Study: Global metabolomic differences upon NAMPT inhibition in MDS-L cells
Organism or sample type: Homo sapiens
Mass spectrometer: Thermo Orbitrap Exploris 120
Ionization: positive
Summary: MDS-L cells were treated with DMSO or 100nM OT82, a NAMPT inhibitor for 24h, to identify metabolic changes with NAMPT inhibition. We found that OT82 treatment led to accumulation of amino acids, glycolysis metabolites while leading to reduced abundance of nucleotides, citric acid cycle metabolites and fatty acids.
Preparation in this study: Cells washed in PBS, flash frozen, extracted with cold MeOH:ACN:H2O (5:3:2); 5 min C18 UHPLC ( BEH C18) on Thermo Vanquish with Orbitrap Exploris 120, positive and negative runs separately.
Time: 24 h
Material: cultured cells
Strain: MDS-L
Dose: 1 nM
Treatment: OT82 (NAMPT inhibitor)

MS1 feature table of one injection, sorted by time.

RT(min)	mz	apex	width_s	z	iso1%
2.40	66.034	4.0e4	8	-	-
2.40	135.003	3.7e4	45	-	-
2.40	572.437	8.0e4	2	-	-
2.40	692.835	5.8e4	15	-	-
2.40	635.880	3.1e4	4	-	-
2.41	361.234	1.0e5	2	-	-
2.41	528.411	6.4e4	3	-	-
2.41	405.168	6.1e4	2	-	-
2.41	768.590	3.1e4	1	-	-
2.41	111.521	4.1e4	3	-	-
2.41	68.994	2.8e4	2	-	-
2.42	484.384	1.1e5	2	-	-
2.42	489.340	9.4e4	1	-	-
2.42	556.860	7.9e4	17	-	-
2.42	851.558	5.1e4	5	-	-
2.42	194.118	3.0e4	1	-	-
2.42	876.571	2.9e4	6	-	-
2.42	279.159	2.4e5	2	-	-
2.42	149.023	9.6e4	2	-	-
2.42	176.106	6.9e4	2	-	-
2.42	445.120	6.1e4	6	-	-
2.42	116.071	3.4e4	3	-	-
2.43	89.507	4.5e5	8	-	-
2.43	445.313	9.9e4	4	-	-
2.43	440.358	7.2e4	2	-	-
2.43	270.978	4.7e4	9	-	-
2.43	301.141	3.3e4	2	-	-
2.43	107.967	2.7e4	3	-	-
2.43	467.102	2.9e5	7	1	36
2.43	396.332	8.1e4	2	-	-
2.43	291.229	6.1e4	1	-	-
2.43	83.061	4.9e5	1	-	-
2.43	111.092	1.7e5	1	-	-
2.43	401.287	1.7e5	2	1	22
2.43	113.107	1.2e5	1	-	-
2.43	95.061	7.3e4	1	-	-
2.43	424.363	4.8e4	1	-	-
2.44	357.262	2.0e5	2	1	17
2.44	110.522	9.6e4	8	-	-
2.44	352.305	4.8e4	2	-	-
2.44	380.337	4.6e4	2	-	-
2.44	291.253	3.4e4	1	-	-
2.44	175.131	2.6e4	15	-	-
2.44	313.235	2.3e5	2	1	18
2.44	145.986	1.4e5	11	-	-
2.44	336.311	9.3e4	2	1	18
2.44	349.236	7.2e4	4	-	-
2.44	469.099	6.1e4	6	-	-
2.44	523.267	4.9e4	1	-	-
2.44	308.280	3.5e4	2	-	-
2.44	460.800	2.7e4	1	2	52
2.45	269.209	6.6e4	2	-	-
2.46	459.236	5.7e4	2	-	-
2.46	250.178	3.2e4	11	-	-
2.46	120.102	2.8e4	11	-	-
2.46	706.539	2.7e4	14	-	-
2.46	258.243	5.9e4	4	1	25
2.46	443.241	5.8e4	5	-	-
2.46	132.102	3.1e4	20	-	-
2.47	708.512	1.2e5	9	-	-
2.47	371.183	1.2e5	2	-	-
2.47	592.327	1.1e5	2	1	40
2.47	569.251	5.5e4	2	1	32
2.47	394.259	4.8e4	1	-	-
2.47	466.317	2.8e4	4	-	-
2.47	70.065	5.3e4	2	-	-
2.47	394.329	4.0e4	2	-	-
2.47	102.092	4.0e4	23	-	-
2.48	128.118	2.0e5	4	-	-
2.48	163.098	1.7e5	2	-	-
2.48	126.103	1.5e5	5	-	-
2.48	123.079	1.4e5	2	-	-
2.48	111.092	1.1e5	2	-	-
2.48	97.076	1.1e5	2	-	-
2.48	96.068	9.3e4	2	-	-
2.48	153.113	9.1e4	2	-	-
2.48	179.093	8.9e4	2	-	-
2.48	110.071	8.6e4	2	-	-
2.48	161.082	8.0e4	2	-	-
2.48	95.061	6.8e4	2	-	-
2.48	98.071	6.1e4	2	-	-
2.48	122.071	6.0e4	2	-	-
2.48	155.129	5.6e4	2	-	-
2.48	167.129	5.3e4	2	-	-
2.48	169.145	4.9e4	3	-	-
2.48	136.087	4.8e4	2	-	-
2.48	151.098	4.3e4	2	-	-
2.48	160.074	4.2e4	2	-	-
2.48	138.103	4.2e4	2	-	-
2.48	149.082	4.0e4	2	-	-
2.48	135.079	3.5e4	2	-	-
2.48	167.093	3.3e4	2	-	-
2.48	194.140	3.0e4	3	-	-
2.48	152.118	2.8e4	5	-	-
2.48	179.129	2.8e4	2	-	-
2.48	283.224	2.7e4	1	-	-
2.48	722.508	2.7e4	4	1	49
2.48	99.055	4.2e5	1	-	-
2.48	101.071	1.3e5	2	-	-
2.48	176.106	4.7e4	2	-	-
2.48	487.325	4.2e4	1	-	-
2.48	683.435	3.1e4	1	-	-
2.48	131.082	3.0e4	2	-	-
2.48	82.053	2.9e4	4	-	-
2.48	148.087	2.6e4	9	-	-
2.49	709.515	6.3e4	8	1	25
2.49	678.479	5.6e4	2	1	37
2.49	443.298	5.0e4	2	-	-
2.49	399.272	4.0e4	1	-	-
2.49	639.408	3.4e4	2	1	35
2.49	441.189	2.9e4	2	-	-
2.50	602.351	1.9e5	2	1	37
2.50	487.339	5.6e4	1	1	24
2.50	634.453	5.6e4	2	1	39
2.50	462.367	3.2e4	1	-	-
2.50	579.275	1.0e5	2	1	32
2.50	355.246	4.2e4	2	-	-
2.51	590.427	7.6e4	2	1	33
2.51	454.374	5.9e4	4	-	-
2.51	595.382	4.6e4	2	-	-
2.51	456.839	4.2e4	11	-	-
2.51	630.479	3.0e4	2	-	-
2.51	546.400	5.0e4	2	1	49
2.51	369.384	4.8e4	10	-	-
2.51	586.453	3.1e4	2	-	-
2.52	551.356	4.6e4	2	1	37
2.52	109.076	2.9e4	4	-	-
2.52	507.329	8.4e4	2	1	35
2.52	502.374	4.4e4	3	1	27
2.52	659.477	4.1e4	1	-	-
2.52	530.348	3.9e5	1	1	33
2.52	507.272	3.5e5	2	1	33
2.52	463.303	9.6e4	2	1	33
2.52	523.246	8.0e4	1	1	36
2.52	578.348	5.7e4	2	1	41
2.52	542.427	4.9e4	2	1	31
2.52	458.348	4.2e4	2	-	-
2.52	486.379	3.3e4	2	-	-
2.52	510.277	3.0e4	1	-	-
2.52	502.317	2.7e4	2	-	-
2.53	83.061	4.2e5	2	-	-
2.53	111.092	1.3e5	1	-	-
2.53	112.087	1.0e5	5	-	-
2.53	190.135	6.9e4	2	-	-
2.53	114.103	3.6e4	4	-	-
2.53	125.107	3.4e4	4	-	-
2.53	414.321	3.0e4	2	-	-
2.53	101.108	3.0e4	6	-	-
2.53	103.087	3.0e4	3	-	-
2.53	154.134	3.0e4	5	-	-
2.53	363.251	3.8e5	2	1	22
2.53	419.277	9.1e4	2	1	30
2.53	386.327	5.5e4	2	1	18
2.53	498.400	5.4e4	2	-	-
2.53	442.353	5.3e4	2	-	-
2.53	398.326	4.3e4	2	-	-
2.53	503.356	3.7e4	4	1	37
2.54	128.118	2.5e5	2	-	-
2.54	375.251	7.4e4	2	1	25
2.54	358.295	3.0e4	2	-	-
2.54	460.270	2.9e5	6	1	29
2.54	459.329	7.9e4	2	1	33
2.54	453.168	5.4e4	6	-	-
2.54	465.821	3.0e4	4	-	-
2.55	443.241	6.5e4	2	-	-
2.55	558.857	3.1e4	11	-	-
2.55	415.303	1.5e5	2	1	22
2.55	822.483	6.2e4	4	-	-
2.55	624.848	5.8e4	15	-	-
2.55	722.555	5.5e4	7	-	-
2.55	410.348	5.0e4	2	-	-
2.55	684.203	4.9e4	22	-	-
2.55	906.826	4.8e4	10	-	-
2.55	443.807	4.2e4	2	2	54
2.56	371.277	1.7e5	2	1	18
2.56	534.275	1.1e5	1	1	32
2.56	463.131	7.3e4	1	1	35
2.56	511.199	6.9e4	1	-	-
2.56	501.087	6.7e4	1	1	32
2.56	480.157	4.8e4	1	1	27
2.56	366.321	4.3e4	2	-	-
2.56	445.120	4.2e4	2	-	-
2.56	421.794	3.8e4	2	2	47
2.56	508.189	3.7e4	2	1	42
2.56	214.216	3.5e4	2	-	-
2.56	548.314	3.4e4	1	-	-
2.56	424.272	2.7e4	4	2	66
2.56	394.353	6.1e4	2	-	-
2.56	322.295	3.5e4	2	-	-
2.56	327.251	2.0e5	2	1	17
2.56	350.327	1.3e5	2	1	20
2.56	760.823	4.1e4	14	-	-
2.56	823.486	3.2e4	4	-	-
2.57	140.068	6.1e4	11	-	-
2.57	801.553	4.7e4	4	1	48
2.57	305.269	3.2e4	2	-	-
2.57	744.852	2.7e4	10	-	-
2.57	838.839	9.9e4	12	-	-
2.57	685.204	3.4e4	11	-	-
2.58	283.224	8.2e4	2	-	-
